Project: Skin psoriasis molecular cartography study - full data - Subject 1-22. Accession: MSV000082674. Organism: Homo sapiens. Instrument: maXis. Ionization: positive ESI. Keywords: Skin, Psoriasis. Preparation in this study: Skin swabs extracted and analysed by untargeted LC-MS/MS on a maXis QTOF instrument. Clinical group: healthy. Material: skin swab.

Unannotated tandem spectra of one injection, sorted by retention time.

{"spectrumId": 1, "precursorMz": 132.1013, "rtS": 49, "mz_array": [132.1036,86.0949,113.0573,103.0507], "intensity_array": [100,46,23,16]}

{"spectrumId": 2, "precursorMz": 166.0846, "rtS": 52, "mz_array": [166.0875,120.0801,124.0877,138.9874,131.1068,123.0844,107.0066,126.9472,121.0808], "intensity_array": [100,54,8,8,7,6,6,3,3]}

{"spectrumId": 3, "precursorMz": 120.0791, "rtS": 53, "mz_array": [120.0800,116.0051], "intensity_array": [100,15]}

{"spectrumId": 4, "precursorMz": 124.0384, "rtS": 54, "mz_array": [124.0380,108.0418,84.9588,107.0549], "intensity_array": [100,36,33,18]}

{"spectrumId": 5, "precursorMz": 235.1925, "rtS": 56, "mz_array": [86.0969,159.1131,217.1056,210.9598,125.0251,125.0657], "intensity_array": [100,27,19,15,10,6]}

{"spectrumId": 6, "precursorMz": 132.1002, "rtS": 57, "mz_array": [132.1030,113.9655,86.0994,127.0338], "intensity_array": [100,18,13,5]}

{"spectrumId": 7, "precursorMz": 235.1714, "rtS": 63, "mz_array": [217.1089,86.0951,159.9959,217.0291,188.0754,188.0108,229.9891], "intensity_array": [100,46,41,27,20,17,10]}

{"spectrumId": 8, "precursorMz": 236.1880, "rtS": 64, "mz_array": [86.0965,213.9224,142.9494,218.1131,229.9887,230.9527], "intensity_array": [100,60,38,36,34,29]}

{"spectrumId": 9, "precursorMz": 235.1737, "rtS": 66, "mz_array": [86.0965,233.1440,217.1088,179.0965,173.0799,125.0321,152.8968], "intensity_array": [100,21,21,20,16,14,12]}

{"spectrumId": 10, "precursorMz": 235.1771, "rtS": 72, "mz_array": [235.1782,86.0977,204.0234,87.0979,125.0342,217.1098,191.0417], "intensity_array": [100,18,6,5,5,4,4]}

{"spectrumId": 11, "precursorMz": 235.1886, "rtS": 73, "mz_array": [86.0964,212.9652,229.0268,192.9456,225.0805], "intensity_array": [100,29,25,18,13]}

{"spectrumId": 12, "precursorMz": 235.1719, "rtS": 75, "mz_array": [86.0961,173.0858,174.0564,217.1089], "intensity_array": [100,25,24,22]}

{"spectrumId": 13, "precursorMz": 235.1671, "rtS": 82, "mz_array": [86.0940,228.9636,177.0143,218.1089,210.9514,87.0995], "intensity_array": [100,38,36,28,26,23]}

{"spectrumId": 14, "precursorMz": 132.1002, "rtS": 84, "mz_array": [132.1029,86.0961,91.9783], "intensity_array": [100,35,24]}

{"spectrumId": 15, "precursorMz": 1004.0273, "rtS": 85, "mz_array": [943.9912,944.9944,921.9765,552.7540,622.0112,247.0571,853.7532,945.0628,466.9507], "intensity_array": [100,38,11,8,8,8,7,6,5]}

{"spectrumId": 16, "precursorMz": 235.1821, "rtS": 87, "mz_array": [86.0943,194.9426,210.9462], "intensity_array": [100,34,27]}

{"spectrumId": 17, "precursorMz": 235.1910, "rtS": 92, "mz_array": [86.0958,166.0911,124.0361,126.1390,189.9472,212.9742,217.1076], "intensity_array": [100,65,60,59,46,35,34]}

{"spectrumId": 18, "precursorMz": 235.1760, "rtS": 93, "mz_array": [86.0965,217.1087,193.1261,87.1033,125.1358,143.1083], "intensity_array": [100,74,37,30,29,22]}

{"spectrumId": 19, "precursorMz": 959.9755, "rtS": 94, "mz_array": [959.9825,216.9503,603.0624,735.4726,536.0277,460.9403,422.6796,757.7037,957.9987,710.8492,635.0257], "intensity_array": [100,19,14,14,13,12,11,11,10,10,6]}

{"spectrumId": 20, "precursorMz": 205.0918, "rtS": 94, "mz_array": [188.0723,146.0674,190.0794,205.0888,177.0855,159.0918], "intensity_array": [100,23,22,17,15,4]}

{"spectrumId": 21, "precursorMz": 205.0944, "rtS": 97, "mz_array": [188.0713,205.0947,189.0761,187.0044,144.0356,165.1113,169.0843,187.0962], "intensity_array": [100,31,25,21,17,14,12,6]}

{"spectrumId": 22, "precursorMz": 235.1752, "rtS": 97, "mz_array": [235.1769,86.0952,165.1216,105.0663,217.9333,210.8426,192.9434,212.9594,211.1219], "intensity_array": [100,36,10,9,9,8,6,6,4]}

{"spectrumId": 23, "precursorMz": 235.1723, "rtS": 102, "mz_array": [86.0957,163.0278,231.0305], "intensity_array": [100,29,10]}

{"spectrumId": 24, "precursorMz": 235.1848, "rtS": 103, "mz_array": [86.0966,199.1293,212.9545,215.2007,95.0880,177.0516,219.0990,217.0653], "intensity_array": [100,42,40,37,27,27,25,10]}

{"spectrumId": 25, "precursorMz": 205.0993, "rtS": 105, "mz_array": [188.0712,189.0869,161.1021,159.0889,187.0908,186.9991,164.9896,188.8290,161.0770,187.7788], "intensity_array": [100,19,13,13,10,9,8,4,3,3]}

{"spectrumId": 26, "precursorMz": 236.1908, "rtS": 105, "mz_array": [86.0986,184.9688,189.0485,212.9377,233.0727,125.0304,219.0587], "intensity_array": [100,30,26,25,21,18,14]}

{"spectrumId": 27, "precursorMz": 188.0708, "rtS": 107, "mz_array": [188.0676,150.9564,181.9516,171.1004], "intensity_array": [100,14,11,4]}

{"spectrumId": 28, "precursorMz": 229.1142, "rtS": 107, "mz_array": [229.1161,187.0032,126.0323,186.9540,204.9686,179.0472], "intensity_array": [100,26,24,22,20,17]}

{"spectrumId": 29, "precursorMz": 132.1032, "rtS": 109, "mz_array": [132.1008,86.0948], "intensity_array": [100,38]}

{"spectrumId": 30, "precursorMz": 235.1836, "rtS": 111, "mz_array": [235.1828,235.1299,234.2376], "intensity_array": [100,9,4]}

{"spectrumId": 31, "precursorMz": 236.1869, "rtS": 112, "mz_array": [207.0516,194.9386,125.0322,86.0930,212.9644], "intensity_array": [100,97,95,78,57]}

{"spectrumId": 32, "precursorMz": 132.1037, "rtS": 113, "mz_array": [132.1048,113.9614,86.1040], "intensity_array": [100,13,11]}

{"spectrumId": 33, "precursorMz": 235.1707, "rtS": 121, "mz_array": [86.0958,144.9704,216.1025,87.1018,163.0838,213.1423,177.0126,228.9608], "intensity_array": [100,35,24,22,17,14,10,10]}

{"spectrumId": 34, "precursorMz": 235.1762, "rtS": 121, "mz_array": [235.1788,86.1003,224.0430,218.0439,195.0187], "intensity_array": [100,28,5,5,3]}

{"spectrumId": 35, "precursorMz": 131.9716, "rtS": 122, "mz_array": [87.0439,87.0966,90.9474], "intensity_array": [100,97,94]}

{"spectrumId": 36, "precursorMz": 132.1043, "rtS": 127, "mz_array": [132.1015,86.0939,99.0030,84.9599], "intensity_array": [100,25,11,5]}

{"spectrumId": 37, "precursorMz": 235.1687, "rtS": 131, "mz_array": [86.0955,213.9142], "intensity_array": [100,25]}

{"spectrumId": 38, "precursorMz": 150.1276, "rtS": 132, "mz_array": [150.1244,90.9086,91.0537,105.9608], "intensity_array": [100,14,12,8]}

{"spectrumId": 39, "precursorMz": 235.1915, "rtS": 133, "mz_array": [86.0954,162.1017,191.1028,190.1627,230.0052,217.0603,214.9990], "intensity_array": [100,59,52,50,45,43,32]}

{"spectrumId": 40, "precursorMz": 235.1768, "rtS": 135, "mz_array": [235.1802,86.0966,217.1028,125.0322,231.0839,176.9125], "intensity_array": [100,19,5,5,4,1]}

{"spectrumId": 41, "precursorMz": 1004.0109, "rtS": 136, "mz_array": [944.0024,945.0310,592.7900,206.1035,698.6659,255.0135,804.7713,500.9208,596.1036,823.1803,665.0253,644.0258], "intensity_array": [100,23,15,14,11,9,9,8,8,5,3,3]}

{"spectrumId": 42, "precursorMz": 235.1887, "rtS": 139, "mz_array": [101.0578,218.9960,99.9873,135.0739,86.0968,232.9493], "intensity_array": [100,94,90,85,79,51]}

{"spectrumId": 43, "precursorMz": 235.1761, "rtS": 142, "mz_array": [86.0954,87.1001,213.0635,210.9680,218.1140,212.9482,207.0585], "intensity_array": [100,44,29,26,24,21,14]}

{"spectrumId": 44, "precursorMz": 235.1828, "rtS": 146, "mz_array": [235.1822,86.0956,210.9499,175.0724,179.0625], "intensity_array": [100,23,4,4,3]}

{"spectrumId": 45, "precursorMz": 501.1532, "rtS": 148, "mz_array": [501.1550,436.0171,241.0998,256.9798,435.2000,481.1973], "intensity_array": [100,10,10,9,7,5]}

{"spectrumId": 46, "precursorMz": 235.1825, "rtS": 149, "mz_array": [235.1799,86.0962,87.0978,131.9755,211.9796], "intensity_array": [100,13,4,2,1]}

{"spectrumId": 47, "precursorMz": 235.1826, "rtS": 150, "mz_array": [235.1815,86.0966,87.0995,212.9654,195.1152,117.9920], "intensity_array": [100,15,3,3,2,1]}

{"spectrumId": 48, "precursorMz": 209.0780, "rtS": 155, "mz_array": [209.0803,185.0441,149.0856,191.1092,186.9620,147.1044], "intensity_array": [100,25,24,23,20,5]}

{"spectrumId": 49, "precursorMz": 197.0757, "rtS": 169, "mz_array": [174.9691,120.9768,164.0648,179.1472,191.9828,169.1277,124.0718,156.9506], "intensity_array": [100,59,50,48,47,44,43,42]}

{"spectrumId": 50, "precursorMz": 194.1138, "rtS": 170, "mz_array": [194.1175,135.0444], "intensity_array": [100,32]}

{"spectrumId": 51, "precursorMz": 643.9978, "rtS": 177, "mz_array": [644.0072,459.0895,167.0194,567.4388,175.0535,276.1152,559.0350,628.8064,295.1913,618.1391,617.9585,568.9166,607.0662], "intensity_array": [100,12,11,9,9,9,9,8,7,7,7,7,6]}

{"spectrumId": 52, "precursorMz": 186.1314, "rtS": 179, "mz_array": [186.1292,163.1121,146.0590,159.0128,121.0644,181.9433,179.9787,167.1267,181.1268], "intensity_array": [100,39,22,20,19,19,11,11,5]}

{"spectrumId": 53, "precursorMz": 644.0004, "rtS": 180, "mz_array": [644.0070,415.8105,507.0634,428.9515,570.7858,369.0954,340.1275,566.1407,565.1143,502.1893,469.0088,603.9230,408.8167,456.9661], "intensity_array": [100,14,11,10,10,10,10,10,9,9,8,8,8,8]}

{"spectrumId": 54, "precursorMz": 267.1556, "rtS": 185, "mz_array": [267.1530,249.1134,202.0116,218.9482,139.0722,165.0217,185.1334,204.0711], "intensity_array": [100,25,13,13,11,11,9,6]}

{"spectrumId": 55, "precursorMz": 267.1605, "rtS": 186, "mz_array": [188.0962,190.0399,147.0709,109.0637,207.1325,249.1146,233.1924,190.9628], "intensity_array": [100,91,86,77,75,73,55,53]}

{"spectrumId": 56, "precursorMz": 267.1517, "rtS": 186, "mz_array": [267.1537,214.9948,177.0000,109.0606], "intensity_array": [100,8,8,7]}

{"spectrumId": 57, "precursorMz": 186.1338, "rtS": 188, "mz_array": [186.1307,181.1223,163.1180,115.0610,164.1179,127.0955,181.0162,145.1017,169.0763,181.9434,113.9628], "intensity_array": [100,51,41,23,21,19,18,15,14,14,11]}

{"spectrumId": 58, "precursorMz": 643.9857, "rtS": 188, "mz_array": [238.9732,374.0610,161.0013,371.2273,270.9677,527.3079,357.0794,508.0126,540.7600,371.2897,499.8451], "intensity_array": [100,81,73,69,61,59,33,33,33,20,19]}

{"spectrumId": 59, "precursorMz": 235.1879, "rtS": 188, "mz_array": [86.0947,113.9663,87.0913,217.1967], "intensity_array": [100,41,33,24]}

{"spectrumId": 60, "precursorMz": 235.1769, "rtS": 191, "mz_array": [235.1798,86.0988,153.0508,176.0791,206.9774], "intensity_array": [100,16,5,4,4]}

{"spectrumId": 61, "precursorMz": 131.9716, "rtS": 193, "mz_array": [86.0955,84.9625], "intensity_array": [100,58]}

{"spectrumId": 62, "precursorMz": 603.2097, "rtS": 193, "mz_array": [603.2065,361.6523,569.1104,168.0431,356.1380,557.9366,255.0585,387.9757,510.1310,182.0789,462.9203,239.9457,266.8881,259.1081], "intensity_array": [100,22,22,21,20,19,18,18,17,15,12,12,12,6]}

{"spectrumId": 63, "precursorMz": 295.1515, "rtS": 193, "mz_array": [139.0462,209.0322,233.1562,166.0791,214.1082,235.9648,278.0375,76.9442,293.3027], "intensity_array": [100,40,39,35,35,26,26,14,10]}

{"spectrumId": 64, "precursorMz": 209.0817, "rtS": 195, "mz_array": [209.0787,177.0509,121.0632,178.0543,131.0482,145.0242,144.0003,187.1902,191.0705,187.0606,187.1487], "intensity_array": [100,93,51,46,22,21,20,16,12,8,7]}

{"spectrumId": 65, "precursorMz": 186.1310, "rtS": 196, "mz_array": [186.1289,163.1148,181.1277,164.1120,145.1003,121.0640,127.0888,174.0615,159.0049,141.0878,146.0138,141.9532,163.8947,158.9684], "intensity_array": [100,83,40,25,20,18,17,15,14,11,11,9,5,3]}

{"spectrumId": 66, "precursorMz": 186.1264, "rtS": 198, "mz_array": [163.1142,186.1271,127.0980,181.1250,164.1186,101.9887,168.1164,160.0358,161.9634], "intensity_array": [100,88,33,25,17,16,15,12,10]}

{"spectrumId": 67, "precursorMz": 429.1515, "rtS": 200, "mz_array": [429.1457,301.1550,250.8487,99.9922,209.9476,130.9877,336.1539,427.1977,427.3616,276.0746,233.0728,363.1374,283.9192,383.0141], "intensity_array": [100,27,25,22,22,20,20,20,20,19,18,18,17,15]}

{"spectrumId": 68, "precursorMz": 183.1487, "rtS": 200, "mz_array": [183.1519,156.1373,159.9680,131.9757,125.0662,115.9781,157.0671,178.9654,141.9530,127.0772,126.9689], "intensity_array": [100,62,36,34,29,19,18,17,16,16,15]}

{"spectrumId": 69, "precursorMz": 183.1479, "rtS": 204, "mz_array": [183.1473,159.9678,156.1346,131.9742,177.9782,125.0313,165.0974,97.9689,143.9956,113.9597], "intensity_array": [100,50,39,38,20,18,15,11,10,8]}

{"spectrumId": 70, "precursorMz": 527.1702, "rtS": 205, "mz_array": [181.0488,185.0800,343.1067,164.9847,325.0868,293.1049,160.9995,345.0072,184.0737,203.1124,405.2325,365.2321,234.0854,276.1810], "intensity_array": [100,42,19,13,13,11,10,10,10,9,9,8,7,7]}

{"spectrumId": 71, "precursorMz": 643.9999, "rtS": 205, "mz_array": [644.0084,300.0915,165.0482,357.1012,498.1724,353.0971,511.9780,197.0105,307.1598,554.0040], "intensity_array": [100,15,14,10,9,9,9,9,7,5]}

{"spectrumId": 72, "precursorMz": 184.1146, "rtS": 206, "mz_array": [161.0997,184.1123,163.1114,161.9629,119.9615,113.9588,174.9933,179.1004,153.9566,159.9755,162.9979,177.9770], "intensity_array": [100,92,22,13,13,13,11,10,10,8,7,7]}

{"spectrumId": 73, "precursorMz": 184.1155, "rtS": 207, "mz_array": [184.1159,161.0955,145.1070,181.1204,98.0511,127.0971,141.9639,159.9683,117.9867,95.0163,125.0756,156.1332,162.1014,163.1120], "intensity_array": [100,98,25,22,20,18,18,17,16,14,14,14,14,10]}

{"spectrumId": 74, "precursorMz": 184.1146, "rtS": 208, "mz_array": [184.1126,161.1002,179.1154,159.9706,132.9752,143.0876,181.1255,156.1313,162.1045,144.0954,179.0401,101.0408,117.9947,163.1208], "intensity_array": [100,73,53,36,20,20,19,16,15,15,13,12,11,9]}

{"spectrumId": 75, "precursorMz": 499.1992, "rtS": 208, "mz_array": [499.1972,313.1112,151.0417,145.0542,148.0654,497.1288,197.0715,383.0423,359.8707,461.2309,254.0698,453.2676,186.0862,327.0041], "intensity_array": [100,54,53,28,20,19,19,19,18,18,18,18,17,16]}

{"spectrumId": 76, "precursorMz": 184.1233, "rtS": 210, "mz_array": [161.1007,179.1070,160.0574,179.9838,83.0884,95.0178,163.1149,143.0880,100.0766,127.0879,141.9542,159.9699,178.9927,127.0741], "intensity_array": [100,23,16,16,15,14,13,13,13,11,11,11,8,7]}

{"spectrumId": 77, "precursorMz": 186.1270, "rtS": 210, "mz_array": [163.1148,186.1302,181.1243,181.9495,121.0690,107.0895,111.0809,182.1250,97.0092,145.1014,165.1129,127.0850,140.0020,131.9289], "intensity_array": [100,99,43,23,14,13,12,11,11,10,10,10,10,9]}

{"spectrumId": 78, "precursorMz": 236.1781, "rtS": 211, "mz_array": [219.1122,229.9877,207.0663,125.0326,177.0726,212.9985,179.1033,86.0980,212.9673,190.1611], "intensity_array": [100,78,76,72,69,65,64,63,60,47]}

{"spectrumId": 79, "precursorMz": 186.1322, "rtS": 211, "mz_array": [181.1252,163.1149,145.1062,186.1320,90.0419,127.0892,164.1183,181.9487,183.0458], "intensity_array": [100,42,35,35,24,18,18,16,7]}

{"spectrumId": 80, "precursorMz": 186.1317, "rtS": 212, "mz_array": [186.1303,163.1151,181.1229,170.0622,145.1035,127.0887,161.9703,160.1123,143.9964,107.0843], "intensity_array": [100,86,28,17,15,9,9,7,7,6]}

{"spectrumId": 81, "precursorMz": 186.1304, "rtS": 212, "mz_array": [163.1137,186.1285,164.1166,181.1261,95.0160,145.1049,103.0601,89.0450,182.1277,164.0159,159.0091,127.0891,79.0185,128.0904], "intensity_array": [100,82,21,21,18,18,17,11,9,9,9,8,8,7]}

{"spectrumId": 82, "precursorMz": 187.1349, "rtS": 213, "mz_array": [163.1136,164.1159,181.1237,181.9484,127.0966,182.1151,169.9746,177.0220,92.0558,107.0549,114.9679,187.1314,145.1011,146.1068], "intensity_array": [100,34,19,18,18,13,9,8,8,8,7,7,7,6]}

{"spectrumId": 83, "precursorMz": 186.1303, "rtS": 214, "mz_array": [163.1143,181.1258,186.1311,164.1134,127.0975,162.1055,105.9392,99.0620,166.9113], "intensity_array": [100,60,51,32,10,10,8,7,6]}

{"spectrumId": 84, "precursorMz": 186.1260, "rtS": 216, "mz_array": [163.1142,181.1275,145.1058,164.1222,127.0936,152.9948,181.0140,89.0412,93.0401,163.9440,168.8225], "intensity_array": [100,40,21,19,15,13,12,11,8,5,3]}

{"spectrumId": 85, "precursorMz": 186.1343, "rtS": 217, "mz_array": [163.1130,181.1238,164.1180,145.1023,165.0193,161.1045,109.0646,127.0890,75.0248,97.0695,181.0174,181.9502,128.0962], "intensity_array": [100,52,23,13,13,11,9,9,8,8,7,6,6]}

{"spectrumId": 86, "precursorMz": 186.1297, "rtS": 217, "mz_array": [186.1297,163.1138,181.1235,169.0738,99.0642,162.1052,165.0289,146.0990,181.9591,164.1149,117.9803,145.0969,182.1215], "intensity_array": [100,88,43,13,12,10,9,9,7,6,5,5,4]}

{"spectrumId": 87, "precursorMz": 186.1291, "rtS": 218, "mz_array": [186.1279,163.1143,127.0919,181.1267,145.1007,154.9671,99.0646,95.0160,182.1268,143.0830,157.1299,128.9545,181.0018,165.1086], "intensity_array": [100,94,37,30,13,11,9,9,8,8,8,7,5,5]}

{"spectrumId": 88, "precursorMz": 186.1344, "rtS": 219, "mz_array": [163.1158,186.1304,181.1254,164.1160,145.1052,182.1340,180.0160,127.0938,181.9532,159.0082,105.0676,143.0894,80.0256,137.9854], "intensity_array": [100,55,40,29,10,9,9,8,8,8,8,7,7,6]}

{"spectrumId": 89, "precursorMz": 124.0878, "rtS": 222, "mz_array": [124.0377,124.0844,123.0205,123.0901], "intensity_array": [100,35,13,5]}

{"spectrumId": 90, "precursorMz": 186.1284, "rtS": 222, "mz_array": [163.1153,186.1289,181.1216,164.1164,181.9533,163.9379,161.0993,127.0906,162.0062,177.0167,182.1275,99.0770,165.1153], "intensity_array": [100,64,26,11,8,8,6,6,5,5,4,4,4]}

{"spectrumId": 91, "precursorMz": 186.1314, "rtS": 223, "mz_array": [163.1139,186.1297,181.1242,182.1256,164.1148,163.9684,93.0348,79.0233,127.0927,145.1053,85.0673,87.0258,163.0457,169.9780], "intensity_array": [100,63,46,14,9,8,6,6,5,5,5,5,4,4]}
